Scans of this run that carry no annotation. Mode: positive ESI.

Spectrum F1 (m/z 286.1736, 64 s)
above 60% of base peak	153.0425
5-25%	227.0990; 215.1384; 199.1087; 154.0462; 154.0269; 141.1019; 136.0191; 129.1052; 116.0742; 110.0757; 110.0409; 86.0979; 84.0888
below 5%	258.1423; 239.1426; 233.0471; 195.1140; 193.0951; 172.0548; 156.0799; 152.0556; 144.1015; 143.1197; 130.0871; 102.0568; 87.1116; 80.0548

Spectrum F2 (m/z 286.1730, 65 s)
above 60% of base peak	153.0432
5-25%	215.1402; 175.1228; 154.0280; 130.0562; 116.0757; 110.0756; 110.0401; 84.0857
below 5%	267.0984; 258.1418; 244.1599; 234.9585; 227.1223; 217.0830; 209.9502; 195.0907; 187.1086; 183.1500; 166.0643; 154.0505; 136.0143; 127.0901; 122.0306; 113.0708; 97.0330; 86.1050; 84.0514

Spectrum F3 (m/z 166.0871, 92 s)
above 60% of base peak	103.0588
5-25%	141.0589; 131.0771; 130.0704; 128.9893; 120.0888; 117.0637; 104.0518; 102.0560; 93.0736; 91.0596; 89.0455; 84.9661; 77.0439

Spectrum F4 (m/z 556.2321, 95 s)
above 60% of base peak	110.0749
25-60%	195.0896
5-25%	556.2352; 443.1497; 425.1335; 311.1776; 310.1070; 247.1210; 244.1231; 167.0944; 136.0773; 111.0784
below 5%	539.2404; 510.2140; 466.2328; 408.1340; 335.2029; 311.1118; 293.1004; 281.1135; 269.1631; 256.1314; 186.0946; 152.0584; 129.1027; 110.0488; 93.0484; 82.0591

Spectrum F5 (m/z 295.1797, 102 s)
above 60% of base peak	152.0604
25-60%	112.0533
5-25%	233.1116; 227.1057; 219.0163; 187.1062; 181.1321; 175.1212; 160.1193; 159.1158; 159.0936; 153.1067; 153.0597; 153.0456; 142.1209; 142.0838; 135.0345; 134.0506; 129.1061; 120.0858; 118.0872; 115.0911; 113.0589; 110.0754; 102.0594; 98.0360; 84.0847
below 5%	211.1473

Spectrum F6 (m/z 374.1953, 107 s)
above 60% of base peak	262.1383; 185.1657; 136.0643
25-60%	147.1145; 130.0893; 129.1042; 102.0595; 86.1017
5-25%	302.0977; 274.1041; 263.1400; 256.0921; 245.1131; 245.0768; 244.1274; 240.1355; 227.0674; 226.1174; 215.1385; 213.1596; 209.0909; 187.0721; 181.0621; 159.0803; 145.0623; 141.0703; 84.0861; 84.0490

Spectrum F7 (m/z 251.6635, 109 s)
above 60% of base peak	234.9529
25-60%	120.0851; 110.0738
5-25%	235.9512; 225.1262; 218.9972; 216.9487; 214.1170; 203.9339; 198.9306; 196.1166; 191.0434; 180.9246; 176.0464; 175.1170; 156.0880; 152.1089; 149.1152; 146.0289; 141.0956; 137.0584; 131.0518; 129.1039; 125.0655; 115.0942; 107.0443; 86.1022; 84.0868

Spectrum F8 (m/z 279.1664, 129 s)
above 60% of base peak	120.0838
25-60%	166.0884; 129.1053
5-25%	242.1357; 240.1348; 223.1049; 200.1303; 200.0705; 187.1091; 182.1201; 177.1015; 175.0852; 156.0769; 149.0602; 132.0849; 130.0697; 121.0870; 111.0753; 110.0767; 103.0568; 88.0451; 86.1016; 84.0865
below 5%	188.1092; 182.0640; 161.1324; 157.0656; 150.0636

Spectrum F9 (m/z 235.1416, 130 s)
above 60% of base peak	110.0758
25-60%	156.0768; 120.0840
5-25%	212.9618; 209.1359; 193.0558; 186.9306; 184.9676; 181.0861; 179.0961; 177.0532; 170.0634; 168.0172; 160.0527; 158.9951; 156.9768; 155.1225; 152.0597; 138.0736; 123.0762; 119.0787; 118.9235; 115.0781; 111.0562; 103.0491; 86.0983; 84.0859; 84.0480

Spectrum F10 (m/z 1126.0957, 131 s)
above 60% of base peak	205.0978; 188.0712
5-25%	922.0042; 206.1027; 189.0746; 146.0638
below 5%	923.0114; 249.0612; 227.0785; 207.1046; 206.0612; 203.1320; 203.0616

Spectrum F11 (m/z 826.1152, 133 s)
above 60% of base peak	622.0298
25-60%	188.0714
5-25%	623.0265; 205.0958; 146.0622
below 5%	738.7121; 717.4417; 688.2261; 686.2089; 653.5804; 625.0404; 624.0552; 623.2531; 614.6709; 593.1646; 590.1170; 573.7311; 559.2423; 521.1163; 394.1722; 245.0667; 211.0471; 206.1019; 189.0779; 188.0323; 152.0580; 144.0800; 136.0672

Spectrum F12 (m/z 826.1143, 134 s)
above 60% of base peak	622.0264
25-60%	205.0979; 188.0721
5-25%	623.0312; 206.0978; 189.0746
below 5%	732.4093; 695.0132; 655.4963; 644.0040; 637.6520; 629.1350; 621.9529; 621.8790; 620.8215; 482.1064; 392.2343; 290.0668; 270.1429; 242.1891; 234.9908; 227.0795; 219.0947; 192.0494; 174.0612; 152.0597; 146.0646; 130.0493

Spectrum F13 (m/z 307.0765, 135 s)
above 60% of base peak	152.0586; 136.0649
25-60%	129.1039
5-25%	286.1482; 272.1458; 244.1697; 224.1328; 203.0976; 175.1203; 173.0910; 158.0974; 156.0831; 153.0627; 153.0418; 150.0783; 145.1001; 137.0687; 135.0318; 130.0918; 126.0598; 120.0832; 110.0769; 104.0552; 97.0356; 84.0853; 84.0498
below 5%	255.1077; 146.1039

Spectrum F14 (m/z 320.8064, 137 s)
above 60% of base peak	110.0750
25-60%	143.0857; 129.1059; 120.0869
5-25%	272.1642; 267.1838; 255.1026; 253.0800; 244.1626; 241.0801; 236.0667; 231.0477; 226.1110; 209.0949; 195.1151; 195.0822; 190.0584; 188.0732; 183.1133; 175.1189; 167.1189; 156.0770; 147.1139; 139.0884; 130.0885; 116.0752; 111.0783; 84.0843

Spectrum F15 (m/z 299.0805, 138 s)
above 60% of base peak	136.0646
5-25%	187.1090; 156.0787; 137.0655; 129.1072; 110.0751
below 5%	272.1695; 253.1250; 235.1558; 235.1210; 188.1101; 182.0958; 175.1197; 171.1145; 155.0923; 147.1160; 141.1028; 130.0890; 130.0529; 128.0786; 119.0390; 116.0751; 112.0901; 102.0621; 97.0323; 86.1019; 84.0875; 84.0495

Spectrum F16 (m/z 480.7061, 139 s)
above 60% of base peak	187.1083
25-60%	152.0585; 147.0781; 136.0767; 110.0740
5-25%	318.1412; 298.1336; 286.1021; 284.1700; 280.1328; 231.1145; 217.1302; 217.0794; 211.1035; 201.1251; 201.0885; 191.0845; 189.0856; 188.1099; 188.0668; 185.1283; 171.0808; 157.0941; 156.0840; 147.1147; 129.1053; 120.0852; 102.0581

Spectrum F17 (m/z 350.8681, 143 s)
above 60% of base peak	279.1353; 120.0841; 110.0754
25-60%	315.2022; 177.1020; 169.0980; 141.1056; 129.1065
5-25%	280.1187; 272.1723; 269.1599; 261.1473; 258.1456; 255.1444; 244.1677; 240.1342; 222.0813; 199.1073; 181.0953; 173.1273; 170.0618; 147.1125; 136.0778; 130.0878; 130.0557; 126.0586; 102.0613; 84.0848

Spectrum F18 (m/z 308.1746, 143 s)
above 60% of base peak	129.1048; 110.0767
25-60%	269.1260; 217.1240; 175.1225; 130.0916; 120.0862; 112.0895; 86.1008; 84.0855
5-25%	272.1402; 270.1219; 256.1753; 227.0968; 223.1089; 185.1011; 169.0972; 168.0822; 166.0898; 156.0776; 155.1208; 153.0451; 147.1148; 141.1057; 141.0677; 130.1077; 116.0747; 102.0598

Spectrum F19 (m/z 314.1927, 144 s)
above 60% of base peak	136.0778
25-60%	244.1652
5-25%	272.1679; 255.1457; 229.1564; 203.1032; 178.1388; 175.1222; 169.1326; 167.0873; 159.0897; 156.0757; 152.0599; 147.1141; 137.0791; 129.1041; 120.0847; 119.0527; 116.0737; 110.0755; 105.0609; 104.0568; 86.1012; 84.0865; 84.0490
below 5%	244.1366; 130.1083; 130.0911

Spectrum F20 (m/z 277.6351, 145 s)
above 60% of base peak	120.0845
25-60%	130.0894; 110.0745; 84.0856
5-25%	260.1458; 258.1460; 242.1395; 235.1174; 234.9503; 200.1307; 188.0764; 182.1190; 156.0793; 147.1152; 129.1056; 121.0875; 119.0510; 104.0580; 103.0582; 102.0581; 86.1004
below 5%	252.9650; 243.0727; 213.0746; 181.1011; 176.0825; 175.1194; 139.0876

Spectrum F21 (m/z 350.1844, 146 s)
above 60% of base peak	299.2191; 228.1811; 211.1557; 133.0628; 129.1046; 120.0842
25-60%	300.2211; 282.1966; 279.1320; 256.1767; 255.1924; 240.1350; 212.1638; 209.0913; 201.1222; 197.1299; 187.1103; 169.1362; 157.1108; 156.0770; 136.0781; 112.0908; 110.0763; 88.0440; 84.0501
5-25%	272.1673; 143.1203; 130.0714

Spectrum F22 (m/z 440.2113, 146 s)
above 60% of base peak	217.1190
25-60%	396.1515; 356.1461; 355.1628; 267.1087; 230.1138; 227.1034; 171.1145; 143.1213; 110.0753
5-25%	424.1453; 378.1404; 357.1531; 355.6623; 354.1789; 336.1643; 249.0972; 245.1129; 239.1130; 235.1182; 221.1049; 218.1220; 215.1372; 199.1095; 162.1053; 156.0800; 144.1223; 129.1060

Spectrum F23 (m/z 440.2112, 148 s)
above 60% of base peak	217.1188; 143.1185; 110.0740
25-60%	424.1432; 396.1468; 356.1439; 355.1649; 267.1073; 227.1034; 215.1437; 199.1080; 171.1135; 156.0787; 120.0859
5-25%	378.1371; 354.1772; 272.1728; 245.1127; 239.1122; 230.1162; 221.1019; 218.1215; 190.0974; 173.0926; 162.1031; 147.0782; 129.1046; 102.0606

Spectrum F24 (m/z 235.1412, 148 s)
above 60% of base peak	110.0755
5-25%	223.1551; 178.1342; 176.1149; 166.0630; 164.1192; 130.0675; 111.0748; 93.0496; 84.0889
below 5%	220.1103; 209.1335; 185.1082; 185.0259; 184.9738; 183.1532; 179.1392; 159.0948; 156.0785; 139.0884; 132.0745; 130.0890; 122.0736; 115.0941; 112.0883; 95.0679; 86.1042; 83.0650

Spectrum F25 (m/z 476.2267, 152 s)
above 60% of base peak	187.1086
25-60%	203.1044; 161.0775; 129.1075
5-25%	288.1506; 244.1293; 243.1353; 231.0991; 227.1028; 217.0851; 216.0963; 213.0921; 201.1222; 189.0693; 184.0737; 183.1152; 175.1207; 173.0936; 171.0781; 153.1067; 147.0775; 143.0832; 141.1029; 136.0777; 116.0739; 113.0745; 110.0758; 102.0596

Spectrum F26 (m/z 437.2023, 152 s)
above 60% of base peak	217.1178; 136.0786
25-60%	129.1052; 110.0758
5-25%	306.1458; 279.1243; 235.0885; 226.1218; 218.1191; 217.0797; 213.0848; 211.1553; 197.1268; 194.1002; 193.0984; 189.0834; 175.1174; 171.0791; 156.0790; 155.0841; 148.0632; 147.1160; 137.0818; 130.0860; 130.0534; 126.0568; 120.0847; 102.0576

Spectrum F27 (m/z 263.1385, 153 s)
above 60% of base peak	132.0842; 130.0664
25-60%	159.0936; 144.0841; 115.0581; 110.0769
5-25%	208.1473; 203.0847; 176.0231; 170.0627; 160.0941; 155.0625; 145.0867; 143.0754; 142.0682; 133.0867; 131.0784; 120.0862; 118.0683; 117.0604; 116.0665; 105.0762; 104.0533; 103.0603; 95.0649; 84.0839
below 5%	121.0853; 86.0987

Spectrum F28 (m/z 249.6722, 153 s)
above 60% of base peak	175.1207
25-60%	86.1014
5-25%	213.1231; 195.1146; 185.1068; 176.1252; 158.0959; 140.0866; 130.0999; 116.0764; 115.0906; 112.0890; 110.0760; 84.0846
below 5%	210.1204; 199.1838; 167.1197; 159.0971; 156.0788; 147.1148; 130.0688; 129.1073; 120.0806; 114.1052; 111.0776; 98.0656; 95.0654; 87.1047

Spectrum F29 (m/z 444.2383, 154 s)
above 60% of base peak	217.1177
25-60%	230.1126; 229.1551; 203.1021; 129.1054
5-25%	243.1322; 243.1150; 229.1181; 226.1149; 216.1019; 215.1414; 213.0856; 212.1015; 201.1245; 199.0719; 195.0842; 187.0719; 186.1251; 186.0859; 173.0938; 155.1196; 155.0830; 143.1208; 120.0846; 110.0755; 86.1011; 84.0877; 84.0515

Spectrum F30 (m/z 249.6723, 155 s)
above 60% of base peak	175.1207
25-60%	86.1026
5-25%	195.1162; 185.1038; 176.1213; 158.0934; 156.0767; 140.0826; 130.0983; 116.0740; 112.0899; 110.0751; 84.0869
below 5%	213.1253; 200.1536; 199.1810; 197.1333; 183.1534; 147.1177; 143.0853; 132.0842; 130.0685; 125.0737; 115.0905; 114.1044; 93.0497; 84.0499; 83.0646

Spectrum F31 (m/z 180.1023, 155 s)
above 60% of base peak	103.0586
25-60%	120.0843
5-25%	104.0622; 93.0739; 91.0591
below 5%	146.0580; 144.0841; 144.0443; 143.0732; 142.0653; 133.0717; 132.0712; 130.0697; 121.0876; 121.0678; 119.0740; 118.0694; 117.0639; 115.0561; 105.0390; 103.0859; 102.0491; 92.0656; 84.0885; 77.0452

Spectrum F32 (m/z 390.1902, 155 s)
above 60% of base peak	231.0990; 213.0863; 129.1052; 110.0743
25-60%	243.1372; 241.0803; 217.1346; 215.1380; 201.0854; 199.1082; 197.1278; 195.0784; 189.1225; 187.0707; 173.0938; 169.1355; 156.0790; 147.1159; 132.1053; 130.0899; 129.0688; 102.0579; 86.1026; 84.0867; 84.0502
5-25%	175.1156; 155.0835; 143.1221

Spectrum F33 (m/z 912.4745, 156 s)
above 60% of base peak	912.4805
5-25%	566.3021; 563.2654
below 5%	910.5423; 910.4507; 910.3926; 903.4346; 894.4741; 795.3404; 766.3848; 679.3284; 676.3510; 637.3180; 588.3381; 585.3340; 462.2046; 452.2820; 451.2604; 431.1869; 402.2312; 350.2207; 312.1311; 237.1385; 204.0811; 200.1835; 195.0975; 147.1133; 102.0592

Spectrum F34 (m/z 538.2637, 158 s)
above 60% of base peak	133.0631
25-60%	244.0936; 242.1875; 229.1182; 227.0692; 129.1059; 102.0574
5-25%	536.3065; 470.2981; 385.2106; 341.2515; 341.2195; 262.1049; 257.1213; 251.1553; 251.1027; 249.1600; 245.0986; 237.1381; 231.0995; 226.1568; 223.1095; 216.0958; 197.1295; 187.1086; 175.1108; 169.1410; 86.1001

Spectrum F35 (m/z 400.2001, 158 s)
above 60% of base peak	243.1099; 187.1082; 156.0793
25-60%	258.1452; 186.1272; 185.1655; 173.0927; 157.0989; 145.0993; 143.1199; 129.1051; 110.0754
5-25%	333.1784; 286.1395; 272.1233; 229.1576; 215.1410; 215.1016; 203.1063; 187.0751; 185.0925; 171.1152; 169.1004; 136.0780; 120.0848; 102.0604; 101.0735; 86.1011

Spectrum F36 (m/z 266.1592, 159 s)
above 60% of base peak	129.1054
25-60%	120.0828; 84.0860
5-25%	256.1651; 229.1511; 226.1192; 221.1021; 209.0908; 184.1095; 175.1207; 170.0944; 159.0938; 156.0766; 147.1133; 143.1196; 139.0904; 136.0774; 130.0894; 130.0705; 124.0897; 111.0957; 110.0739; 103.0586; 91.0597; 86.1020
below 5%	258.1408; 227.1022; 155.1188

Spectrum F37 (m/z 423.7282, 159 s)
above 60% of base peak	120.0845
25-60%	343.2088; 255.1465; 248.1609; 191.1188; 129.1050
5-25%	376.2527; 288.0823; 272.1695; 256.1464; 249.1611; 245.0769; 243.0962; 242.1867; 230.1496; 227.0655; 219.1124; 212.1393; 201.1255; 175.1196; 173.1303; 158.0957; 147.1148; 136.0788; 121.0883; 114.0585; 102.0590; 84.0861

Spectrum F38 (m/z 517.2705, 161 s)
above 60% of base peak	215.1382; 187.1064; 129.1053
25-60%	517.2659; 286.1372; 278.1500; 258.1437; 244.1316; 240.1345; 199.1811; 147.1137; 110.0749
5-25%	515.3278; 385.1720; 302.0960; 298.1409; 260.1603; 243.1285; 217.1184; 213.1188; 201.0893; 187.0703; 185.0922; 171.1126; 169.1004; 156.0793; 155.0824; 102.0618

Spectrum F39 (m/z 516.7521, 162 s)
above 60% of base peak	516.7537; 278.1521; 240.1351; 129.1050
25-60%	272.1605; 254.1492; 246.1432; 244.1269; 215.1354; 187.1090; 147.1148; 147.0782; 102.0579
5-25%	458.2213; 440.2123; 389.1784; 385.1737; 343.2339; 304.1489; 298.1357; 279.1551; 258.1474; 230.1125; 203.1036; 199.1809; 173.0934; 130.0907; 86.1021

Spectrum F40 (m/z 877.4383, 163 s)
above 60% of base peak	877.4403
5-25%	875.4586; 707.3256; 664.3090; 663.3098; 635.3078; 352.1980
below 5%	875.3786; 760.3530; 748.3620; 731.3448; 708.3613; 708.3252; 663.2355; 636.3008; 493.2076; 481.2377; 474.2478; 465.2032; 463.2197; 356.1393; 353.2047; 334.1852; 263.1447; 248.1301; 244.1331; 229.1570; 215.1427

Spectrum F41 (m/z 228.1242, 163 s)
above 60% of base peak	110.0749
25-60%	170.0609; 156.0779; 130.0681
5-25%	225.1167; 223.1056; 221.0452; 185.0251; 166.0729; 160.0783; 159.0925; 157.1151; 142.0664; 142.0325; 133.0861; 132.0837; 129.1059; 125.0705; 122.0761; 120.0829; 112.0891; 111.0781; 108.0612; 103.0583; 93.0489; 86.1019; 84.0889; 84.0477

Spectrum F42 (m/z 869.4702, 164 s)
above 60% of base peak	869.4694
5-25%	867.4299; 640.3734; 626.3041; 568.3487; 512.2783; 456.2028; 358.1991; 325.1860; 258.1162; 245.1863
below 5%	866.3882; 865.4261; 865.3746; 833.3676; 735.3604; 709.2512; 668.3649; 639.3694; 626.2636; 591.2650; 396.2227; 310.1325; 302.1196; 273.1194; 230.1104; 228.1504; 204.0839

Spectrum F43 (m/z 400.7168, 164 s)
above 60% of base peak	309.1292; 252.1087; 195.0888; 182.0827; 136.0784; 110.0748
25-60%	380.1648; 352.1710; 234.0972; 224.1130; 187.1084; 170.0937; 165.0564; 129.1051; 86.1018
5-25%	395.1656; 337.1943; 299.1347; 293.1102; 281.1268; 266.1255; 229.1552; 228.1341; 217.1181; 187.1450; 167.0948; 102.0592; 84.0858

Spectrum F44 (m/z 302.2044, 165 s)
above 60% of base peak	110.0751
25-60%	129.1067; 116.0723; 86.1003; 84.0870
5-25%	209.0950; 203.0628; 197.1250; 195.1209; 192.0790; 185.0953; 181.0970; 177.0937; 175.1193; 170.0636; 166.0643; 164.1214; 158.0976; 135.0703; 134.1031; 132.0848; 130.0911; 130.0520; 120.0847; 102.0588; 95.0649; 93.0520; 84.0471

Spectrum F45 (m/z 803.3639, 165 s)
above 60% of base peak	803.3729; 433.1725; 244.1280; 129.1051
25-60%	800.4167; 622.2933; 373.1696; 355.1621; 226.1149; 213.0891
5-25%	716.3022; 698.2823; 625.3095; 587.2639; 585.2475; 555.3084; 493.2545; 434.1746; 415.1634; 388.1551; 365.1904; 356.1609; 344.1257; 327.1633; 245.1215; 221.0940; 130.1087; 84.0856

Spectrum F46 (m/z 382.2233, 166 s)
above 60% of base peak	156.0782; 129.1050
25-60%	269.1600; 197.1296; 186.1248; 169.1357; 110.0747
5-25%	368.2253; 310.2111; 299.1719; 281.1604; 270.1613; 251.1507; 198.1342; 187.1279; 183.1482; 169.0988; 157.0821; 153.0675; 143.1192; 130.1091; 114.0589; 84.0866
below 5%	244.1625; 201.1220; 147.1166; 111.0778; 86.1024

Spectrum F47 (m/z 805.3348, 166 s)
above 60% of base peak	805.3413
25-60%	433.1688; 244.1297; 129.1056
5-25%	803.3757; 802.4109; 801.4334; 639.8161; 622.3157; 587.2576; 472.2270; 470.2205; 468.2246; 434.1725; 415.2188; 373.1730; 372.1674; 355.1638; 337.1530; 243.1333; 229.1589; 226.1177; 221.0994; 217.1195; 213.0852; 188.1122; 187.1119; 110.0726

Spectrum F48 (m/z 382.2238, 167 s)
above 60% of base peak	169.1000; 156.0794; 129.1059
25-60%	269.1594; 197.1293; 186.1262; 169.1361; 141.1064; 110.0768
5-25%	310.2126; 270.1638; 268.1615; 251.1487; 223.1527; 215.1407; 201.1234; 183.1532; 175.1197; 170.1023; 147.1153; 136.0775; 130.1084; 120.0851; 116.0764; 114.0581; 86.1019; 84.0869; 84.0519

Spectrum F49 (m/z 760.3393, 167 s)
above 60% of base peak	760.3468
25-60%	326.1743; 249.1091
5-25%	758.4000; 758.3141; 757.4096; 607.2842; 568.2550; 478.2627; 473.2304; 455.2229; 454.2329; 377.2104; 327.1734; 245.1164; 229.1552; 213.0897; 201.1239; 187.1130; 185.0981; 148.0653; 129.1060
below 5%	751.8480; 519.2530; 488.2708; 298.1736; 230.1508; 215.1382

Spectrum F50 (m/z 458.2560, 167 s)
above 60% of base peak	187.1093
25-60%	229.1545; 143.1206
5-25%	245.1130; 227.1049; 226.1175; 215.1382; 213.0862; 203.1039; 200.1391; 199.1078; 197.1297; 188.1118; 185.0911; 183.1506; 181.0982; 175.1186; 171.1151; 167.0821; 156.0812; 153.1037; 147.0774; 129.1043; 116.0745; 110.0747; 102.0597; 86.1015; 84.0850

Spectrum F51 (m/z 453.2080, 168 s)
above 60% of base peak	177.1033
25-60%	343.2065; 255.1447; 205.0977; 120.0848
5-25%	359.1165; 276.1321; 272.1696; 206.0990; 185.1661; 178.1068; 175.1199; 156.0796; 129.1058; 121.0869
below 5%	288.0805; 245.1128; 244.1623; 244.0975; 226.1155; 191.1185; 187.1448; 173.1317; 173.0591; 169.1015; 116.0756; 110.0756; 86.1007

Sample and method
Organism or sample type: Mus musculus
Mass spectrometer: maXis 4G
Run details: material: duodenum; extract: methanol-water (7:3); treatment: PLT bile acid gavage
Study: Bile acids gavage experiment
